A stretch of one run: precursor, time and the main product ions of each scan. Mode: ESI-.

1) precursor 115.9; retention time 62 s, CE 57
[
pic 104.9 / 100
]

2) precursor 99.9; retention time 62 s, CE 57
[
pic 54.4 / 100
pic 74.5 / 82
]

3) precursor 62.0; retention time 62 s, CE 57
[
pic 62.0 / 100
]

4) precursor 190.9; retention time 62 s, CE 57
[
pic 102.9 / 100
pic 146.9 / 42
pic 87.9 / 27
pic 103.9 / 10
pic 123.9 / 10
pic 105.9 / 5
]

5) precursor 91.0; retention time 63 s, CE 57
[
pic 53.2 / 100
pic 60.6 / 96
pic 61.8 / 90
pic 83.8 / 87
]

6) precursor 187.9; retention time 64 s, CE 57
[
pic 99.9 / 100
pic 115.9 / 45
pic 116.9 / 22
pic 101.0 / 11
pic 144.9 / 7
pic 159.9 / 6
pic 100.9 / 6
pic 144.9 / 5
pic 175.9 / 5
pic 159.9 / 4
]

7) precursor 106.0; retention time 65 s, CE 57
[
pic 60.0 / 100
pic 106.0 / 13
pic 67.3 / 4
pic 58.4 / 4
]

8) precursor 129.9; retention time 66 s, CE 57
[
pic 99.9 / 100
pic 130.1 / 46
pic 115.9 / 40
pic 116.9 / 27
pic 86.1 / 5
pic 88.0 / 4
]

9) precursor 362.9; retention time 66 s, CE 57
[
pic 99.9 / 100
pic 362.9 / 34
pic 202.9 / 33
pic 115.9 / 23
pic 144.9 / 15
pic 344.9 / 11
pic 316.9 / 9
pic 173.9 / 8
pic 306.9 / 7
pic 116.9 / 7
pic 158.9 / 6
pic 225.1 / 6
pic 105.8 / 5
pic 300.9 / 5
]

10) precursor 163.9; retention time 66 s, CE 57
[
pic 116.9 / 100
pic 134.9 / 78
pic 62.0 / 66
pic 147.0 / 49
pic 115.9 / 49
pic 164.1 / 36
pic 89.9 / 17
pic 99.9 / 16
pic 72.0 / 13
pic 123.9 / 11
pic 67.4 / 5
pic 120.0 / 5
pic 159.9 / 5
pic 129.6 / 4
]

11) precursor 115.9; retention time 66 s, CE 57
[
pic 99.9 / 100
pic 115.9 / 18
pic 98.0 / 11
pic 73.0 / 7
pic 72.0 / 5
pic 116.0 / 5
pic 116.1 / 5
]

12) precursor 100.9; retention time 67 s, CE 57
[
pic 99.9 / 100
pic 100.9 / 6
pic 100.9 / 1
pic 99.9 / 1
pic 101.0 / 1
]

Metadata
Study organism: Eggerthella lenta
Mass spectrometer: Thermo Q Exactive HF hybrid Orbitrap
Sample: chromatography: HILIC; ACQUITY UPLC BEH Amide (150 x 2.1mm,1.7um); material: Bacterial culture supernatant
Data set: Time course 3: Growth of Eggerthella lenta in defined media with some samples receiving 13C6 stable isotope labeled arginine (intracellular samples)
